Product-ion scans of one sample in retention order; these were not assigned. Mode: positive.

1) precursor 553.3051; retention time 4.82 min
363.174; 100
251.048; 94
419.236; 83
307.111; 63
475.304; 33
364.179; 18
420.242; 11
308.111; 8
252.051; 8
476.312; 6
299.062; 5
79.021; 5
225.037; 4
147.118; 4

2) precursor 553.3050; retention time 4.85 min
251.046; 100
363.172; 75
307.111; 58
419.236; 57
475.301; 29
364.175; 17
420.242; 16
252.051; 13
225.044; 13
308.108; 11
476.301; 6
79.021; 5
175.013; 5
269.056; 5

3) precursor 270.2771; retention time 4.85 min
270.278; 100
121.032; 12
166.990; 12
188.933; 12
160.944; 8
79.026; 8
116.049; 8
162.951; 8
179.086; 6
130.995; 5
183.062; 5
170.913; 3

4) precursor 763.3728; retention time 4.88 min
763.382; 100
365.173; 26
421.200; 20
267.100; 10
211.071; 7
210.064; 5
422.199; 5
366.178; 4
364.162; 4
212.082; 3
196.054; 2
173.060; 2
213.050; 2
349.148; 2

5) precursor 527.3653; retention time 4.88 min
527.373; 100
277.176; 11
273.183; 2
278.183; 1
149.059; 1
462.781; 1
247.038; 1
133.000; 1
482.530; 1

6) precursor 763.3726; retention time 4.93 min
421.198; 100
365.174; 75
366.177; 22
267.097; 22
422.199; 21
109.101; 15
211.073; 12
609.285; 12
719.397; 8
196.049; 8
383.182; 7
210.065; 6
610.289; 6
143.085; 4

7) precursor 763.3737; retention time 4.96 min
763.384; 100
421.199; 54
365.172; 44
422.200; 14
210.063; 12
267.099; 12
211.072; 12
227.066; 11
366.173; 9
109.102; 9
383.185; 5
609.280; 5
364.173; 5
719.386; 3

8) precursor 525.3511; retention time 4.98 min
525.357; 100
275.162; 17
332.315; 4
197.020; 4
117.071; 4
140.984; 4
457.834; 4
139.073; 3
419.089; 3
77.912; 3
177.025; 3
448.173; 3
255.145; 3
349.049; 3

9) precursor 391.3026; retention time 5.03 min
391.307; 100
79.020; 11
95.016; 2
107.050; 2
93.033; 2
131.087; 2
97.032; 2
97.046; 1
99.063; 1
77.006; 1
314.353; 1
150.953; 1
75.018; 1
85.044; 1

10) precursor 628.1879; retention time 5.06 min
355.072; 100
225.042; 89
299.062; 87
285.010; 65
371.101; 63
223.064; 46
356.072; 24
359.030; 24
91.057; 23
300.061; 22
226.043; 17
167.056; 15
429.092; 15
73.045; 15

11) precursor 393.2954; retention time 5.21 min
393.298; 100
150.027; 22
149.026; 15
121.032; 9
152.952; 7
208.209; 3
172.112; 3
167.032; 3
308.850; 3
134.060; 3
220.888; 3
193.023; 3
376.191; 3
242.041; 3

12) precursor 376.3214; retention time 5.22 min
298.309; 100
79.017; 89
299.313; 19
150.058; 9
81.016; 9
233.051; 8
136.915; 8
350.787; 8
81.067; 8
265.810; 7
305.901; 7
184.939; 6
240.268; 5
181.941; 5

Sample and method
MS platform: Maxis II HD Bruker q-TOF
Study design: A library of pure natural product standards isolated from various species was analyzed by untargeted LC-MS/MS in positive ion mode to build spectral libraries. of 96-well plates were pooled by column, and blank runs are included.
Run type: standard
Project: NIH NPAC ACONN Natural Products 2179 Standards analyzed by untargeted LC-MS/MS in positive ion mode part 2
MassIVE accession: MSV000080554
